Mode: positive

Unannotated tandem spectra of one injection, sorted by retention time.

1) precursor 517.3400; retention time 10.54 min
# m/z	Relative %
517.3467	100
441.3227	29
485.3157	23
403.2733	11
486.3164	10
442.3304	9
487.3336	4
473.3452	4
403.2526	4
404.3006	3
443.3401	3
291.1723	3
406.1156	3
404.2684	3
418.1125	3
458.1459	3
191.0787	3
419.1227	3
273.1310	2
91.0581	2
230.0953	2
86.0976	2
348.0321	2
474.3433	2
361.2501	2
251.9464	2
407.1176	2
488.3416	2
473.3637	2
444.3253	2
484.4189	2
334.0353	2
169.0623	2
460.1923	2
137.0620	1
278.9888	1

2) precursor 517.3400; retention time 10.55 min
# m/z	Relative %
517.3424	100
485.3122	33
441.3257	26
442.3257	16
403.2709	9
473.3413	9
373.2560	9
487.3290	7
86.0995	7
143.0824	6
406.1040	6
406.1338	5
404.2676	5
95.0825	4
185.1678	4
407.1192	4
418.1145	4
291.1737	4
326.9563	3
499.3326	3
390.0791	3
486.3221	3
102.0593	3
165.0503	3
323.2060	3
475.3625	3
105.0715	2
167.0917	2
405.2346	2
292.9698	2
281.0625	2
305.9846	2
360.2487	2
426.3443	2
458.1722	2
147.0680	2

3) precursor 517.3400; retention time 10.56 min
# m/z	Relative %
517.3397	100
485.3118	47
441.3271	26
403.2735	12
486.3264	11
159.0258	9
406.1227	6
442.3346	6
201.1316	5
157.0628	5
487.3142	4
373.2590	4
443.3441	4
199.0635	4
458.8009	4
84.0501	3
95.0860	3
403.2256	3
272.1501	3
291.1873	3
489.3547	3
133.1055	2
321.2197	2
130.0836	2
273.1522	2
475.1683	2
239.1561	2
93.0735	2
442.3674	2
135.0442	2
237.1450	2
365.2245	2
449.1279	2
223.1456	2
142.0804	2
211.1013	2

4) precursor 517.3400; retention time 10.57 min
# m/z	Relative %
517.3432	100
485.3128	35
403.2683	20
441.3191	19
486.3167	16
487.3271	8
473.3582	7
460.1230	7
418.1274	6
406.1104	5
254.1305	5
444.3438	4
390.0971	4
458.1550	4
473.4009	4
404.2449	3
442.3288	3
476.3366	3
145.1073	3
475.3571	3
472.3597	3
227.1868	3
511.1400	3
291.1762	3
499.3365	2
139.1121	2
148.0830	2
199.1528	2
387.2337	2
405.2313	2
130.8571	2
165.0516	2
367.2335	2
373.9762	2
154.1674	2
83.0544	2

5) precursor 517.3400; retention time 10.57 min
# m/z	Relative %
517.3419	100
441.3249	45
485.3150	31
403.2719	19
442.3276	13
291.1765	10
487.3235	10
404.2795	7
486.3088	7
91.0588	6
418.1163	6
406.1337	6
473.3430	5
419.1223	4
455.3310	4
345.2318	3
155.1249	3
443.3299	3
373.2497	3
425.3206	3
95.0880	3
396.0329	3
159.1280	3
460.1490	3
84.0497	3
457.7914	3
171.0858	2
86.0992	2
93.0765	2
375.9782	2
458.1412	2
325.7401	2
135.0449	2
85.0467	2
238.1591	2
474.7915	2

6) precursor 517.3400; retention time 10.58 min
# m/z	Relative %
517.3421	100
441.3264	46
485.3143	45
403.2705	30
499.3319	8
473.3506	8
443.3254	7
86.0971	7
442.3288	7
201.1336	6
486.3190	6
115.0617	5
91.0609	5
291.1760	4
404.2766	4
165.0578	3
226.9742	3
500.3324	3
147.1276	3
189.0498	3
487.3311	3
408.1032	3
107.0864	3
135.0712	3
136.0587	3
343.2394	2
405.2888	2
224.1112	2
146.1076	2
193.2283	2
267.0034	2
294.1737	2
349.9812	2
95.0874	2
293.1890	2
418.1469	2

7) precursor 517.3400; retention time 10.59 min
# m/z	Relative %
517.3402	100
485.3148	41
441.3267	32
486.3195	20
403.2632	13
442.3220	12
473.3571	9
373.2587	9
499.3397	7
444.3456	5
487.3280	5
292.9836	5
417.2577	5
404.2755	4
418.1233	4
133.0605	4
470.3165	4
474.3383	3
84.0884	3
473.3171	3
95.0902	3
363.2130	3
240.1493	3
272.1537	3
166.0651	3
86.0976	3
291.1729	2
121.1025	2
290.0910	2
327.1371	2
406.1153	2
291.2014	2
104.0553	2
116.0705	2
226.1351	2
309.1667	2

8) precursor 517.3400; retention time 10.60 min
# m/z	Relative %
517.3425	100
441.3234	53
485.3083	34
403.2718	22
442.3284	17
474.3528	12
476.6781	7
443.3435	6
95.0907	6
473.3535	6
373.2645	6
292.1828	6
137.0582	6
135.0441	5
305.9976	5
171.0757	5
86.1000	5
455.3335	5
199.1896	5
215.1402	5
441.4147	4
185.1687	4
499.3401	4
84.0508	4
361.2516	4
91.0562	4
404.2774	4
291.1803	4
252.1501	4
404.2574	4
487.3130	3
500.3233	3
136.0795	3
173.8540	3
486.2913	3
486.3279	3

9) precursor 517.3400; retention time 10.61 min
# m/z	Relative %
517.3392	100
485.3187	39
441.3237	32
442.3276	21
403.2709	18
487.3241	14
486.3067	14
473.3493	8
84.0498	6
185.1680	6
404.2733	6
105.0368	5
199.1871	5
443.3183	5
371.2392	4
135.0476	4
149.1387	4
489.3445	4
373.2579	3
488.3344	3
166.0613	3
281.0635	3
132.1005	3
390.0879	3
352.2560	3
93.0733	3
291.1805	3
207.0346	3
474.3631	3
350.2495	3
156.1041	3
443.3468	3
185.1369	3
239.1131	3
391.9332	3
443.3391	2

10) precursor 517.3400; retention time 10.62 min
# m/z	Relative %
517.3400	100
441.3209	40
485.3148	17
473.3494	16
500.3405	12
373.2580	11
486.3263	11
487.3222	10
403.2708	10
291.1876	8
87.1047	8
86.0990	8
79.0570	7
183.1139	6
381.6752	6
135.0481	6
147.0689	5
474.3503	5
251.0559	5
170.1112	5
84.0484	5
231.1007	5
184.1328	4
442.3170	4
384.9145	4
499.3264	4
426.3271	4
81.0764	4
105.0726	4
298.1877	4
449.0310	4
292.1918	3
306.2475	3
404.2758	3
149.0531	3
475.5158	3

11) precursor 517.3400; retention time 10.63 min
# m/z	Relative %
517.3420	100
485.3126	33
441.3259	30
403.2713	25
473.3501	12
487.3203	11
485.3376	10
86.0985	10
292.1729	10
265.0307	8
442.3227	8
486.3139	6
281.0619	5
199.1508	5
444.3434	4
488.3423	4
404.2671	4
455.3398	4
133.1124	4
230.0957	4
425.3307	4
105.0705	3
183.1124	3
275.1868	3
489.3463	3
165.0566	3
456.3387	3
371.2547	3
121.1101	3
88.0841	3
119.0915	3
251.1507	3
328.2580	3
75.0422	2
324.1697	2
443.3236	2

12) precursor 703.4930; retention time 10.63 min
# m/z	Relative %
703.4921	100
335.2304	17
391.2530	10
336.2306	3
392.2600	2
591.3765	2
575.3713	1
619.3965	1
97.0693	1
95.0884	1
211.0936	1

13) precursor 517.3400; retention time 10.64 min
# m/z	Relative %
517.3405	100
485.3154	18
441.3211	17
86.0989	12
199.1871	10
147.0732	10
326.9731	6
405.2367	6
342.2010	5
327.9814	5
486.3147	5
487.3402	5
403.2679	5
473.3349	4
230.0928	4
201.1233	3
282.0556	3
371.2564	3
487.3161	3
121.1049	3
443.3407	3
416.7673	2
165.0579	2
473.3534	2
79.0552	2
473.3750	2
442.3230	2
342.0818	2
196.1284	2
375.2748	2
133.0184	2
125.1020	2
215.1106	2
343.2426	2
199.2360	2
265.0183	2

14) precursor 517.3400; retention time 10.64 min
# m/z	Relative %
517.3434	100
281.0591	28
441.3255	22
86.0997	19
485.3144	17
473.3496	15
265.0252	12
149.0497	10
403.2774	8
291.1822	8
147.0711	8
486.3154	8
199.1871	8
165.0539	7
84.0488	6
327.9763	6
373.2554	6
442.3246	5
487.3354	5
267.2346	4
201.1301	4
91.0604	4
136.0417	4
323.2126	4
373.9929	4
430.1122	4
145.0965	4
461.2800	4
296.2092	4
499.3365	3
73.0506	3
183.1069	3
109.1077	3
316.9037	3
252.0522	3
485.4506	3

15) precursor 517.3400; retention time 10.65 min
# m/z	Relative %
517.3414	100
281.0579	68
86.1016	46
265.0289	37
326.9711	23
147.0695	21
473.3487	19
499.3284	16
441.3238	16
149.0516	15
485.3230	13
248.9956	13
403.2848	12
486.3087	10
487.3339	10
282.0671	7
165.0593	7
158.1086	6
84.0490	6
229.1257	6
107.0892	6
225.0465	6
272.1546	6
267.0063	6
148.0735	6
199.1920	5
201.1306	5
371.2345	5
79.0565	5
405.1122	5
105.0741	5
227.1812	5
250.9679	5
402.0414	5
131.0872	4
237.1656	4

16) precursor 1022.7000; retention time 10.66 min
# m/z	Relative %
338.2416	100
227.1823	90
356.2526	77
441.2814	69
199.1867	63
469.3394	61
86.1004	55
328.1946	50
201.1296	47
451.3291	38
342.2123	37
685.4662	36
229.1262	32
582.4235	29
245.1923	23
395.2743	20
564.4176	15
455.3003	15
339.2454	14
283.2094	13
470.3451	13
554.3684	13
442.2846	13
185.1711	12
357.2547	12
441.3403	11
296.2031	11
360.2206	11
310.2458	11
328.2559	10
452.3329	10
326.2526	9
329.2024	9
130.0554	9
213.1657	9
311.2032	9

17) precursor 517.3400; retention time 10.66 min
# m/z	Relative %
517.3400	100
281.0598	94
326.9773	35
147.0724	32
86.1004	30
265.0259	27
199.1858	16
485.3163	16
73.0480	14
441.3139	13
403.2783	12
201.1331	11
371.2402	11
473.3532	9
149.0496	9
207.0388	9
299.0703	7
84.0468	6
183.1140	6
327.9710	5
102.0590	5
265.1944	5
282.0623	5
404.2712	5
499.3113	5
132.0626	5
165.0615	4
150.1388	4
426.3287	4
109.1013	4
489.3355	4
358.1629	4
105.0747	4
374.2032	3
227.1769	3
250.0017	3

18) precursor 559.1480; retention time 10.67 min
# m/z	Relative %
559.1453	100
283.0359	2
240.1789	1
202.0548	1
209.0337	1
355.1731	1
414.4597	1
223.0573	1
169.1048	1
268.9839	1
285.0503	1
201.0246	1
211.0437	1
180.9892	1
211.0283	1
517.3373	1
235.9449	1
159.1273	1
413.1589	1
415.2016	1
81.0716	1
207.0412	1
200.0429	1

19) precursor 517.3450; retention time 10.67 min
# m/z	Relative %
281.0607	100
517.3427	71
147.0710	44
265.0278	39
201.1292	30
86.1008	26
149.0495	25
199.1880	19
403.2718	18
73.0505	16
248.9913	14
267.0145	14
84.0475	13
326.9785	12
473.3451	10
373.2666	9
225.0521	8
324.9893	8
296.1999	8
299.0675	7
485.3070	7
207.0440	7
221.0841	7
165.0605	7
327.9767	6
282.0650	6
441.3213	6
209.0212	6
154.1676	6
489.3426	6
456.3504	6
102.0565	5
229.1253	5
202.1341	5
474.3757	5
226.2185	5

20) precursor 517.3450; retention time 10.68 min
# m/z	Relative %
281.0608	100
517.3430	72
86.1007	53
265.0288	47
326.9729	41
149.0511	40
147.0730	35
84.0469	24
207.0392	19
248.9949	19
473.3562	17
403.2747	15
102.0595	13
199.1853	12
485.3170	12
341.0247	11
227.1833	10
282.0616	9
441.3148	9
154.1590	9
266.0244	7
486.3101	7
73.0537	7
213.1263	6
255.1815	6
79.0586	6
327.9755	5
209.0201	5
267.0078	5
267.1448	5
201.1338	5
131.0941	5
167.0648	5
499.3416	5
155.1269	5
85.0334	4

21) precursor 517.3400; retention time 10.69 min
# m/z	Relative %
517.3456	100
281.0594	86
86.0994	63
265.0286	52
326.9760	36
147.0685	33
149.0491	31
199.1889	30
201.1312	24
282.0563	22
473.3512	16
227.1815	15
403.2689	13
207.0355	13
170.1146	13
248.9971	12
84.0491	10
102.0608	10
95.0897	9
221.0896	9
328.9774	9
229.1323	8
149.0394	8
283.0576	7
154.1682	7
183.1181	7
299.0730	7
296.2065	6
209.1917	6
200.1883	6
165.0562	6
130.0564	6
499.3426	6
266.0275	5
132.1082	5
87.1041	5

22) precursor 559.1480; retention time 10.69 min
# m/z	Relative %
559.1454	100
223.0457	1
135.1207	1
283.0643	1
308.3259	1
175.9944	1
185.0267	1
227.0503	1
133.0906	1
171.1124	1
445.2072	1
225.0645	1
95.0922	1
471.2215	1
257.1388	1

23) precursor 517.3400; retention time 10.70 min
# m/z	Relative %
517.3413	100
86.1008	93
281.0590	61
265.0278	48
199.1864	35
147.0716	35
84.0484	31
403.2721	27
201.1275	20
326.9724	17
149.0490	14
282.0552	14
102.0605	14
327.9698	13
248.9955	12
229.1248	11
485.3154	11
165.0564	11
371.2450	11
227.1822	9
73.0495	9
91.0563	9
154.1620	8
130.0537	8
73.0676	7
207.0374	7
342.1994	7
249.9971	7
299.0748	7
404.2835	6
487.3129	6
266.0288	6
267.0067	6
267.2481	5
170.1212	5
69.0741	5

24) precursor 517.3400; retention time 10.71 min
# m/z	Relative %
86.1001	100
517.3428	95
281.0584	56
199.1833	33
147.0701	31
403.2752	29
201.1319	28
84.0482	26
149.0498	25
227.1802	20
265.0246	17
326.9778	16
338.2375	16
102.0619	14
207.0385	13
154.1640	11
165.0576	11
229.1291	11
404.2751	10
295.2325	9
310.2364	9
441.3238	9
342.2019	9
485.3127	9
95.0884	8
91.0590	8
405.2889	8
183.1217	8
339.2905	7
170.1243	6
343.2180	6
79.0586	6
373.2624	6
473.3577	6
297.1961	6
225.1316	5

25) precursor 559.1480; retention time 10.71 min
# m/z	Relative %
559.1451	100
82.0766	5
270.9916	2
413.1974	2
370.2401	2
199.0627	1
293.1042	1
541.3820	1
391.1152	1
156.0965	1
315.3757	1
225.0685	1
221.0343	1
463.2824	1
211.0392	1
231.1414	1
482.2662	1
540.3994	1
218.9386	1
278.0941	1
292.1257	1
446.3563	1
95.0558	1
133.1098	1
209.0381	1
86.0977	1
120.0912	1
272.9622	1
95.0878	1
131.0860	1
175.0030	1
219.0688	1
281.0917	1
329.2410	1
462.2177	1
117.0626	1

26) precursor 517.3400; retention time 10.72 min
# m/z	Relative %
517.3455	100
86.1004	97
403.2708	52
201.1281	39
199.1859	39
281.0610	24
227.1819	23
84.0493	21
229.1247	18
265.0338	17
485.3087	12
109.1049	11
95.0905	10
310.2438	10
473.3401	10
404.2737	9
154.1664	8
342.2102	8
203.0096	8
373.2471	8
149.0465	7
212.1120	7
107.0891	7
130.0521	7
132.1074	7
69.0751	7
200.1600	7
123.1225	7
91.0575	6
443.3295	6
343.2116	6
267.2476	6
102.0607	6
131.0895	6
441.3289	6
326.9824	5

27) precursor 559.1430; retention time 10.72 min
# m/z	Relative %
559.1437	100
225.0711	3
196.0147	2
517.3196	2
273.0475	2
95.0891	2
129.0769	2
507.3263	2
456.3855	2
143.0921	2
209.1440	2
265.0991	2
210.0317	2
442.3381	2
336.1883	2
225.0477	1
236.1946	1
121.0671	1
211.0431	1
262.1663	1
557.3845	1
145.1050	1
205.1644	1
487.1055	1
557.2421	1
159.1264	1
202.0732	1
210.0453	1
234.9456	1
280.0963	1
291.2228	1
197.0303	1
214.1622	1
239.0643	1
300.2770	1
415.1954	1

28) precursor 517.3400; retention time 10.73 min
# m/z	Relative %
517.3401	100
86.1013	99
199.1860	45
84.0502	31
201.1261	27
154.1656	23
404.2780	22
403.2725	22
281.0587	20
102.0575	18
326.9709	17
282.0463	17
130.0542	16
147.0690	14
487.3258	14
73.0510	14
184.1114	13
473.3446	13
207.0417	12
265.0153	12
248.9990	12
183.1195	11
227.1822	11
84.0603	11
338.2476	11
149.0497	10
441.3418	10
356.2505	10
342.2172	10
81.0723	9
213.0944	9
154.1762	8
267.2515	8
142.0869	8
269.1945	7
485.3069	7

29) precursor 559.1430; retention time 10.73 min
# m/z	Relative %
559.1439	100
445.1773	5
92.0655	4
483.2494	3
251.0857	2
280.0518	2
185.1033	2
309.2862	2
173.0068	2
485.3062	2
144.1016	2
208.0644	2
435.0966	2
134.1151	2
259.0631	1
133.1053	1
253.1725	1
154.9953	1
180.0390	1
304.1218	1
173.1405	1
237.0588	1
350.6755	1
94.0817	1
137.0669	1
158.1079	1
161.1330	1
187.0457	1
207.0288	1
227.1314	1
232.9963	1
358.0825	1
70.0697	1
211.0555	1
256.0982	1
319.1792	1

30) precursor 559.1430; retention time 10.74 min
# m/z	Relative %
559.1469	100
81.0760	15
239.0632	12
145.1022	10
197.1305	7
94.0910	7
105.0755	7
175.1323	7
519.3022	7
115.0649	7
337.0820	6
540.3871	5
405.1303	5
446.1681	5
469.7611	5
485.2291	5
515.3916	5
234.0579	5
417.1341	5
406.1308	5
518.3552	5
161.1440	4
238.0241	4
383.1887	4
557.3946	4
483.2361	4
119.0833	4
193.1340	4
414.2039	4
277.2241	4
375.1750	4
92.0585	4
188.1579	4
213.0467	4
261.0699	4
348.0471	4

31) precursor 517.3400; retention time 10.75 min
# m/z	Relative %
517.3446	100
86.1003	61
199.1883	29
403.2736	21
296.2065	19
281.0559	18
443.3001	17
84.0461	16
201.1291	14
147.0711	13
227.1866	13
79.0584	12
441.3241	11
225.1201	10
415.3029	8
338.2442	8
485.3202	8
171.1205	7
297.0858	7
237.1269	7
340.2706	7
267.0191	6
109.1073	6
155.1665	6
404.2784	6
456.3341	6
265.0346	6
474.3577	6
165.0589	6
102.0590	5
251.0662	5
210.1965	5
197.1324	5
282.0597	5
473.3543	5
93.0786	5

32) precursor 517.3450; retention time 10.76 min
# m/z	Relative %
517.3408	100
86.0991	47
281.0641	36
441.3221	21
485.3148	21
84.0497	19
403.2609	19
199.1893	17
102.0583	12
291.1647	12
145.1152	12
442.3212	11
201.1307	10
165.0578	10
227.1847	9
183.1185	9
87.1025	9
474.3492	8
157.1126	7
339.2513	7
200.1643	7
403.2987	7
328.2545	6
135.0506	6
197.1342	6
219.1395	6
147.0635	6
406.1478	6
118.0439	6
348.1651	6
426.3380	6
267.2542	6
81.0747	6
209.2028	6
193.1072	5
213.1712	5

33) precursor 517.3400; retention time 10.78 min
# m/z	Relative %
517.3432	100
485.3206	54
473.3522	53
86.0993	50
199.1922	23
441.3200	22
102.0595	21
486.3154	19
442.3305	19
403.2622	14
93.0745	14
201.1321	13
289.2412	13
84.0487	13
154.1573	10
227.1781	9
474.3383	9
183.1185	9
281.0608	9
83.0893	9
131.0576	8
265.0222	8
147.0671	8
244.2353	8
87.1058	8
342.2195	8
141.1073	8
488.3277	7
324.1953	7
135.1231	7
441.2973	7
404.2721	7
209.1753	6
154.1733	6
215.0987	6
443.3421	6

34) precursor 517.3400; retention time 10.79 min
# m/z	Relative %
517.3409	100
485.3195	30
86.0997	26
441.3277	24
473.3499	22
281.0547	14
403.2732	12
373.2587	10
442.3225	9
183.1203	7
487.3273	7
227.1831	6
170.1174	6
209.1956	6
102.0580	6
105.0649	5
199.1913	5
305.2404	5
474.3524	5
84.0489	5
201.1262	5
267.2446	4
455.3366	4
329.2184	4
486.3276	4
360.2594	4
200.1935	4
328.9853	4
130.0519	4
291.1822	4
154.1635	4
403.2536	4
374.2495	4
93.0650	4
171.0626	3
172.0593	3

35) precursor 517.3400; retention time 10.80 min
# m/z	Relative %
517.3426	100
86.1005	38
485.3156	34
441.3245	21
403.2751	19
84.0498	16
199.1835	14
473.3550	11
486.3205	11
442.3259	9
373.2586	7
342.2093	6
227.1792	6
455.3423	6
404.2851	5
201.1279	5
105.0712	5
121.1033	4
249.9984	4
473.3772	3
272.1450	3
288.8945	3
432.8276	3
499.3281	3
79.0596	3
165.0584	3
102.0581	3
487.3295	3
310.2455	2
487.3121	2
343.2149	2
443.3350	2
183.1163	2
296.2019	2
93.0794	2
97.0692	2

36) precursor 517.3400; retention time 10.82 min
# m/z	Relative %
517.3411	100
86.0999	34
485.3127	29
199.1872	20
441.3285	19
403.2730	18
201.1272	11
84.0482	10
455.3413	9
102.0591	8
227.1830	7
132.1069	6
342.2091	6
107.0875	6
183.1163	6
442.3299	5
473.3503	5
338.2450	5
130.0573	4
456.3492	4
474.3481	4
200.1850	4
405.2608	4
229.1269	4
154.1686	4
156.1201	3
93.0746	3
487.3284	3
267.2514	3
291.1802	3
135.0464	3
267.0817	3
157.0645	3
404.2735	3
421.4429	3
478.2950	2

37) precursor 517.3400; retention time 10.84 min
# m/z	Relative %
517.3428	100
86.1003	90
199.1863	33
84.0484	26
403.2675	19
441.3241	16
485.3052	16
201.1287	16
455.3371	14
209.1966	14
473.3538	12
183.1189	12
229.1277	11
102.0584	10
130.0533	9
342.2115	9
227.1817	9
404.2751	9
154.1649	8
338.2386	7
87.1021	7
267.2468	6
356.2502	5
499.3300	5
474.3521	4
97.1034	4
487.3246	4
296.2066	4
93.0735	4
338.6953	3
200.1922	3
132.1066	3
155.1646	3
295.2451	3
455.2965	3
226.2173	3

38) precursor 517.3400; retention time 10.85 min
# m/z	Relative %
86.1002	100
517.3412	66
199.1869	40
84.0479	30
201.1299	30
209.1969	11
227.1788	11
154.1638	11
485.3100	11
102.0579	10
229.1236	9
342.2097	9
403.2735	8
130.0548	7
215.1391	7
183.1187	6
338.2364	6
473.3430	6
455.3416	6
441.3241	5
87.1006	5
132.1065	4
356.2460	4
152.1056	4
156.1048	4
97.1062	4
296.2070	4
487.3262	4
226.2241	4
486.3065	4
83.0879	4
170.1212	4
310.2443	4
442.3226	4
228.1896	3
69.0732	3

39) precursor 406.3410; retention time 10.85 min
# m/z	Relative %
165.0231	100
277.1955	13
266.9724	10
406.3363	10
361.3381	10
192.1033	9
253.2717	7
86.0965	7
147.1297	7
199.1555	6
185.1341	6
91.0593	6
169.1107	6
197.1391	6
170.1262	6
182.0103	6
215.1540	6
365.1069	6
298.1918	5
348.0522	5
105.0386	5
108.9819	5
109.1058	5
122.9962	5
151.0809	5
360.3313	5
81.0388	5
93.0751	5
148.1269	5
157.1015	5
159.1183	5
125.0083	5
131.0936	5
138.0282	5
211.8540	5
349.1520	5

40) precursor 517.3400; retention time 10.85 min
# m/z	Relative %
86.1002	100
517.3412	55
199.1875	37
201.1292	34
84.0482	24
227.1800	17
102.0578	15
154.1634	11
229.1249	10
342.2138	10
209.1961	9
183.1190	7
87.1035	7
485.3149	6
226.2244	6
403.2689	6
200.1902	6
356.2553	5
296.2060	5
338.2369	5
130.0558	5
132.1055	4
441.3296	4
455.3456	4
202.1315	4
197.1315	3
79.0575	3
473.3480	3
95.0894	3
121.1059	3
141.1085	3
267.2516	3
170.1258	3
97.1028	3
269.1941	3
152.1131	2
